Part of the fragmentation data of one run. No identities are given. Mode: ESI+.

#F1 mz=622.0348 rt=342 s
274.934; 162 | 353.784; 154 | 386.887; 162 | 403.821; 157 | 424.810; 193 | 481.825; 218 | 540.009; 154 | 558.000; 141 | 581.212; 168 | 622.030; 999

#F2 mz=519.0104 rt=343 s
167.045; 150 | 311.949; 157 | 322.932; 183 | 422.884; 181 | 451.490; 285 | 464.270; 172 | 481.803; 178 | 498.497; 454 | 499.494; 146 | 507.499; 999

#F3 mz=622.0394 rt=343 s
167.011; 627 | 266.900; 806 | 326.821; 999 | 332.855; 712 | 346.317; 573 | 365.838; 736 | 451.737; 681 | 475.993; 588 | 603.886; 705 | 604.824; 650

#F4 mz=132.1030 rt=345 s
75.046; 999 | 114.667; 350 | 117.523; 906

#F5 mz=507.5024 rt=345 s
242.854; 221 | 332.881; 252 | 371.888; 266 | 385.474; 230 | 400.352; 304 | 439.130; 224 | 441.993; 293 | 470.338; 224 | 498.489; 500 | 507.496; 999

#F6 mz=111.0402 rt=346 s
88.021; 257 | 90.527; 511 | 91.218; 107 | 97.027; 209 | 99.517; 179 | 99.532; 999 | 108.515; 138 | 108.537; 282

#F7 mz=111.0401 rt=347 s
79.018; 999 | 87.004; 526 | 88.025; 526 | 91.029; 630 | 92.990; 288 | 96.008; 363 | 97.029; 285 | 99.013; 444 | 100.033; 67 | 109.018; 430

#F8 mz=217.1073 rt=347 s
165.054; 205 | 174.970; 168 | 217.105; 999

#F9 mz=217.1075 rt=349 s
212.915; 43 | 217.104; 999

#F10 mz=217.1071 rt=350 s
119.909; 33 | 156.961; 172 | 172.082; 100 | 175.141; 77 | 175.892; 65 | 217.106; 999

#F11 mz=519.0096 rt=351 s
252.008; 345 | 274.893; 298 | 301.850; 320 | 315.892; 349 | 359.380; 418 | 360.874; 352 | 463.304; 327 | 498.500; 999 | 507.495; 984 | 519.006; 298

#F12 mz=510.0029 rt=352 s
205.101; 309 | 330.325; 350 | 389.832; 299 | 432.820; 333 | 454.813; 412 | 470.142; 340 | 470.845; 330 | 498.497; 999 | 507.497; 467 | 508.012; 319

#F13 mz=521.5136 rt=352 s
345.784; 355 | 349.902; 401 | 412.804; 331 | 433.931; 327 | 451.954; 359 | 458.487; 380 | 498.495; 559 | 499.115; 369 | 507.491; 999 | 507.998; 605

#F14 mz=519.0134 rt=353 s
250.909; 235 | 350.900; 251 | 366.858; 303 | 388.870; 309 | 413.879; 287 | 431.469; 257 | 437.122; 287 | 498.482; 440 | 498.823; 240 | 507.499; 999

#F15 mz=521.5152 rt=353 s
373.791; 248 | 419.961; 257 | 422.845; 301 | 498.495; 410 | 498.663; 241 | 503.723; 248 | 507.505; 999 | 507.614; 283 | 513.727; 259 | 516.499; 826

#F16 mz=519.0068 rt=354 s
215.105; 198 | 238.951; 192 | 271.168; 185 | 424.308; 177 | 441.495; 188 | 498.498; 677 | 500.601; 212 | 507.507; 999 | 510.907; 188 | 516.514; 226

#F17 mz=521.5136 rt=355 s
236.963; 189 | 321.939; 194 | 331.876; 212 | 389.889; 160 | 445.885; 187 | 451.483; 283 | 454.933; 381 | 490.003; 182 | 498.498; 451 | 507.492; 999

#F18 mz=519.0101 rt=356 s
228.914; 255 | 434.799; 292 | 434.818; 308 | 442.487; 410 | 442.784; 402 | 451.823; 255 | 498.499; 841 | 507.511; 999 | 510.004; 281 | 516.509; 263

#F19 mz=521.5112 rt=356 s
257.874; 485 | 351.816; 425 | 376.989; 469 | 414.460; 453 | 442.287; 429 | 498.505; 562 | 498.994; 412 | 499.011; 404 | 507.507; 999 | 508.001; 465

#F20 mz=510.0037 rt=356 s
136.920; 287 | 366.816; 238 | 377.903; 248 | 432.314; 213 | 441.998; 251 | 454.266; 277 | 454.935; 320 | 498.494; 774 | 507.504; 589 | 508.005; 999

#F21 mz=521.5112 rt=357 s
306.914; 196 | 339.978; 171 | 418.263; 211 | 455.923; 150 | 466.342; 198 | 498.488; 431 | 507.497; 999 | 508.004; 663 | 509.999; 170 | 516.500; 198

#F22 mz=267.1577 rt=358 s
226.912; 202 | 248.035; 137 | 267.159; 999

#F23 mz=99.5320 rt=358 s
88.024; 999 | 88.115; 139 | 91.024; 191 | 97.029; 194

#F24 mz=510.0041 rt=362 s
254.859; 388 | 348.113; 539 | 424.855; 434 | 430.781; 510 | 432.850; 417 | 451.489; 392 | 471.367; 438 | 474.134; 497 | 498.492; 957 | 507.499; 999

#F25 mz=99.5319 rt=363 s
79.022; 486 | 88.024; 999 | 97.028; 329

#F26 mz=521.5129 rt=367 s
273.042; 234 | 302.952; 239 | 426.829; 256 | 428.767; 236 | 454.929; 229 | 458.829; 249 | 463.987; 229 | 507.499; 999 | 508.001; 565 | 516.506; 305

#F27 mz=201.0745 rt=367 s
169.945; 299 | 176.982; 206 | 201.074; 999

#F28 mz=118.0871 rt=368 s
98.022; 139 | 118.087; 999

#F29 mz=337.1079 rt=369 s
125.018; 362 | 271.908; 825 | 279.923; 660 | 282.863; 566 | 320.840; 354 | 324.040; 999 | 335.117; 825

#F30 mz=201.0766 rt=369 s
143.962; 60 | 170.939; 59 | 177.993; 115 | 189.973; 107 | 201.075; 999

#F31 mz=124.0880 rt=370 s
105.001; 114 | 124.086; 999

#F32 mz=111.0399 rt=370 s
87.001; 59 | 88.022; 703 | 92.940; 333 | 97.013; 671 | 97.028; 999 | 108.905; 81

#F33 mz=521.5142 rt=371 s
248.918; 328 | 286.057; 364 | 293.853; 316 | 315.847; 316 | 371.771; 396 | 451.494; 423 | 462.938; 378 | 498.498; 955 | 507.506; 999 | 509.978; 375

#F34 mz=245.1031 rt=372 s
103.085; 40 | 212.164; 123 | 212.193; 54 | 231.940; 192 | 243.086; 112 | 245.102; 999

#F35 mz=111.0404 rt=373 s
74.933; 336 | 79.018; 598 | 87.004; 999 | 88.023; 607 | 97.029; 497

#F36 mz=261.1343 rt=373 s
148.122; 96 | 206.997; 41 | 232.926; 120 | 234.117; 82 | 246.294; 26 | 261.131; 999

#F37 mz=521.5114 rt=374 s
229.922; 263 | 424.468; 252 | 426.851; 327 | 465.311; 266 | 482.969; 280 | 498.487; 876 | 500.986; 327 | 507.501; 999 | 509.714; 261 | 516.494; 601

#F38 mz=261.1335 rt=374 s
111.007; 24 | 194.909; 70 | 261.132; 999

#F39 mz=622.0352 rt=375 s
241.940; 168 | 344.828; 168 | 351.960; 152 | 383.141; 148 | 405.045; 163 | 428.853; 168 | 476.820; 154 | 522.836; 157 | 523.773; 200 | 622.026; 999

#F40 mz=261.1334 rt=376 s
87.027; 124 | 185.011; 101 | 221.906; 86 | 223.013; 102 | 250.947; 103 | 261.132; 999

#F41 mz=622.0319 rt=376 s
243.944; 148 | 328.799; 215 | 342.843; 175 | 369.361; 196 | 428.837; 179 | 486.518; 198 | 518.492; 184 | 555.085; 192 | 598.469; 206 | 622.024; 999

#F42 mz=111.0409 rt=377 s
79.009; 728 | 92.943; 576 | 97.030; 853 | 100.033; 999

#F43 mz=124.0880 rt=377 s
122.987; 132 | 124.086; 999

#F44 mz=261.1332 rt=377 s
190.986; 78 | 193.939; 25 | 237.912; 71 | 240.934; 93 | 255.914; 107 | 261.133; 999

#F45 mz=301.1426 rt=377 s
208.886; 815 | 233.908; 570 | 273.915; 999 | 292.900; 692 | 299.051; 490 | 299.146; 561

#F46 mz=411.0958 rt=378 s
221.911; 114 | 282.009; 60 | 292.033; 65 | 313.237; 63 | 328.925; 53 | 331.214; 61 | 333.841; 41 | 340.153; 85 | 409.092; 65 | 411.095; 999

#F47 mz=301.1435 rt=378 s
196.912; 248 | 213.883; 382 | 221.879; 483 | 258.983; 374 | 271.924; 252 | 278.897; 179 | 283.197; 463 | 284.174; 292 | 297.779; 406 | 301.146; 999

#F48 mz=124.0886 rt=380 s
105.956; 239 | 124.088; 999

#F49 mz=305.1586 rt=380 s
287.276; 999

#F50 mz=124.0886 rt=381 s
123.029; 136 | 123.088; 423 | 124.087; 999 | 124.122; 183

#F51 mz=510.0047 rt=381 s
339.920; 108 | 376.111; 125 | 404.485; 146 | 446.141; 111 | 452.792; 111 | 472.666; 156 | 480.462; 143 | 498.498; 502 | 499.006; 115 | 507.497; 999

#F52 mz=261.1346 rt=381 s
149.061; 149 | 217.093; 186 | 229.914; 214 | 239.938; 186 | 261.131; 999

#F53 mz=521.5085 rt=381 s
257.098; 377 | 274.859; 374 | 349.911; 384 | 379.373; 384 | 416.188; 422 | 451.491; 587 | 471.487; 339 | 498.508; 980 | 507.502; 999 | 508.003; 479

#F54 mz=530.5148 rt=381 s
320.815; 331 | 323.853; 608 | 414.475; 356 | 471.813; 352 | 498.497; 996 | 500.801; 473 | 504.767; 444 | 507.476; 405 | 507.509; 999 | 519.009; 366

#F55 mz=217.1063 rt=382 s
137.021; 271 | 160.087; 111 | 214.013; 195 | 217.106; 999

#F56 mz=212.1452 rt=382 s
212.146; 999

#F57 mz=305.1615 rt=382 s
176.901; 154 | 177.995; 143 | 260.909; 134 | 261.102; 255 | 287.928; 176 | 305.159; 999

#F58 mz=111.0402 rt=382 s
88.024; 917 | 92.947; 789 | 96.008; 901 | 97.028; 856 | 97.993; 999 | 100.031; 646 | 109.041; 563

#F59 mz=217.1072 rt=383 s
165.047; 152 | 193.099; 312 | 213.030; 118 | 215.030; 163 | 217.106; 999

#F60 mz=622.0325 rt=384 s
269.937; 247 | 285.827; 259 | 327.323; 283 | 341.862; 338 | 393.009; 259 | 393.992; 250 | 432.313; 271 | 528.735; 243 | 585.367; 243 | 622.027; 999

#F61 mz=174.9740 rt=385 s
115.999; 882 | 140.961; 729 | 158.966; 588 | 163.962; 999 | 169.952; 470

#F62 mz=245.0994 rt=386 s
111.113; 131 | 115.957; 98 | 141.069; 41 | 181.973; 170 | 245.099; 999

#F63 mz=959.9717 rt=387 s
179.176; 57 | 309.285; 75 | 588.971; 62 | 621.172; 70 | 772.300; 66 | 780.710; 69 | 797.851; 73 | 900.932; 55 | 957.988; 91 | 959.961; 999

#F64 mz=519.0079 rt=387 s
150.963; 220 | 442.491; 220 | 446.309; 209 | 451.867; 187 | 498.479; 361 | 507.496; 999 | 507.551; 337 | 508.012; 527 | 510.501; 285 | 516.506; 507

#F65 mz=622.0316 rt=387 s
206.975; 142 | 389.863; 242 | 397.813; 145 | 480.817; 158 | 505.811; 206 | 518.805; 148 | 536.807; 124 | 540.000; 148 | 551.500; 143 | 622.025; 999

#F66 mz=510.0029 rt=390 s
208.128; 379 | 338.893; 366 | 360.997; 396 | 378.381; 491 | 433.488; 500 | 484.145; 426 | 498.488; 952 | 499.506; 525 | 507.498; 737 | 508.003; 999

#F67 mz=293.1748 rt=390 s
221.078; 218 | 225.890; 211 | 263.956; 81 | 276.930; 178 | 277.937; 169 | 293.172; 999

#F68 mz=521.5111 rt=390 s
185.953; 257 | 405.001; 259 | 423.842; 250 | 467.833; 270 | 498.492; 278 | 498.991; 347 | 503.908; 229 | 507.494; 999 | 507.529; 298 | 508.000; 606

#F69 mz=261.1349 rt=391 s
189.031; 81 | 207.928; 59 | 224.851; 20 | 259.113; 47 | 259.156; 84 | 261.134; 999

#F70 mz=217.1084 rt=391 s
158.067; 103 | 183.944; 69 | 192.983; 119 | 197.148; 102 | 204.945; 80 | 217.105; 999

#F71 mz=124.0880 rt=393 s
106.003; 44 | 112.020; 169 | 124.089; 999

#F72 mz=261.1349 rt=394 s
169.089; 999 | 243.906; 336

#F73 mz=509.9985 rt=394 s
250.833; 359 | 331.215; 308 | 451.006; 340 | 469.978; 316 | 494.822; 312 | 498.531; 429 | 504.747; 468 | 507.492; 554 | 507.523; 425 | 508.009; 999

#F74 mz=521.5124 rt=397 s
302.812; 221 | 332.401; 206 | 336.878; 269 | 480.489; 330 | 498.993; 330 | 500.483; 175 | 507.495; 999 | 510.125; 194 | 511.161; 217 | 519.003; 206

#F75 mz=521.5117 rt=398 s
246.935; 172 | 475.331; 213 | 489.019; 199 | 498.490; 835 | 498.987; 176 | 507.505; 999 | 507.984; 225 | 511.504; 219 | 516.498; 240 | 518.488; 229

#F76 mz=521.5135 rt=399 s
223.074; 400 | 286.854; 349 | 312.969; 305 | 338.858; 312 | 342.104; 338 | 498.488; 937 | 498.984; 381 | 507.494; 999 | 507.997; 625 | 516.499; 661

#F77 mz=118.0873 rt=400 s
100.026; 104 | 115.545; 145 | 118.087; 999

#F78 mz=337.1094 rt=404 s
137.057; 159 | 139.039; 247 | 188.867; 106 | 258.862; 185 | 278.178; 77 | 285.104; 44 | 308.907; 216 | 335.256; 176 | 337.108; 999

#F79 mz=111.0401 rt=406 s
79.018; 404 | 88.002; 556 | 88.022; 792 | 91.028; 315 | 97.029; 817 | 100.013; 999

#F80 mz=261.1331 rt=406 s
137.049; 83 | 183.092; 108 | 186.997; 101 | 197.009; 130 | 224.104; 72 | 224.200; 87 | 232.928; 149 | 242.981; 113 | 261.131; 999

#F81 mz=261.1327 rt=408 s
184.096; 201 | 212.921; 237 | 235.858; 49 | 236.963; 112 | 243.115; 144 | 259.176; 154 | 261.136; 999

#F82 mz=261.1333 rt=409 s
155.917; 93 | 181.086; 70 | 184.101; 91 | 194.934; 56 | 209.075; 73 | 231.142; 109 | 242.957; 20 | 248.940; 100 | 261.131; 999

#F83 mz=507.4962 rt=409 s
247.932; 286 | 297.933; 332 | 307.837; 325 | 393.354; 314 | 407.851; 374 | 436.966; 269 | 440.903; 248 | 452.810; 335 | 455.804; 255 | 498.510; 999

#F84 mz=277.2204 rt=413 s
149.021; 469 | 212.923; 999 | 237.068; 617 | 248.931; 96 | 266.945; 817 | 267.097; 443 | 275.300; 721

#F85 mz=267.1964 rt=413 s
133.086; 444 | 204.001; 284 | 218.040; 300 | 225.151; 186 | 231.158; 262 | 249.988; 300 | 267.193; 999

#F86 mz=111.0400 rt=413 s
74.929; 201 | 88.022; 999 | 90.017; 122 | 91.027; 362 | 99.016; 347 | 100.038; 426 | 101.031; 384

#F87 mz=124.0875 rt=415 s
106.999; 77 | 124.087; 999

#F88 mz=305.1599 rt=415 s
133.992; 887 | 238.162; 999 | 275.057; 699

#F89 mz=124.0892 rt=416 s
86.954; 51 | 124.088; 999

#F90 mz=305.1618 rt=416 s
279.973; 706 | 285.952; 999 | 288.932; 706 | 303.231; 878

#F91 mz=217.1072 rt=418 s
97.990; 98 | 173.110; 77 | 176.964; 98 | 192.981; 202 | 217.108; 999

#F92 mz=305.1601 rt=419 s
95.083; 151 | 148.955; 224 | 171.014; 227 | 173.908; 168 | 195.150; 36 | 256.920; 179 | 259.154; 179 | 285.174; 171 | 303.171; 353 | 305.157; 999

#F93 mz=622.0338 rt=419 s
254.882; 716 | 283.181; 716 | 287.946; 637 | 330.015; 653 | 371.965; 669 | 384.811; 716 | 390.341; 684 | 453.328; 747 | 475.991; 999 | 606.470; 724

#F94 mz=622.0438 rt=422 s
250.932; 270 | 325.865; 371 | 333.219; 365 | 399.855; 260 | 477.323; 345 | 498.894; 309 | 503.128; 233 | 513.811; 306 | 540.016; 401 | 622.035; 999

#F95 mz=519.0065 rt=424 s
383.062; 206 | 424.481; 233 | 456.940; 192 | 488.863; 227 | 490.979; 195 | 498.490; 507 | 507.496; 999 | 508.019; 360 | 508.057; 200 | 510.495; 324

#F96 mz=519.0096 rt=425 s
188.994; 276 | 237.954; 270 | 322.065; 324 | 392.350; 273 | 395.482; 257 | 448.770; 312 | 451.495; 247 | 470.855; 308 | 481.316; 225 | 507.493; 999

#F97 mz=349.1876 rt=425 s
233.036; 114 | 314.205; 62 | 329.162; 195 | 340.872; 36 | 343.122; 106 | 344.122; 104 | 344.293; 76 | 347.290; 94 | 347.322; 116 | 349.188; 999

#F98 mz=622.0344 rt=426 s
244.924; 184 | 281.254; 236 | 305.842; 268 | 309.958; 194 | 475.925; 191 | 476.005; 240 | 507.740; 300 | 525.831; 187 | 558.002; 219 | 622.033; 999

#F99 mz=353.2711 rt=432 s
167.105; 57 | 218.937; 107 | 234.852; 87 | 280.286; 115 | 331.177; 146 | 331.314; 64 | 332.302; 218 | 332.882; 56 | 334.883; 79 | 353.267; 999

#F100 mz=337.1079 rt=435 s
224.125; 170 | 231.923; 133 | 253.092; 58 | 253.922; 119 | 302.879; 154 | 305.863; 131 | 308.193; 294 | 317.928; 229 | 335.179; 86 | 337.105; 999

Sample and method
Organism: Homo sapiens
Instrument: maXis
Material: facial skin swab
Extract: ethanol-water 1:1
Method: C18 reverse phase, ESI positive, maXis
Clinical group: healthy
Study: Shiseido skin samples
Tags: skin, beauty products
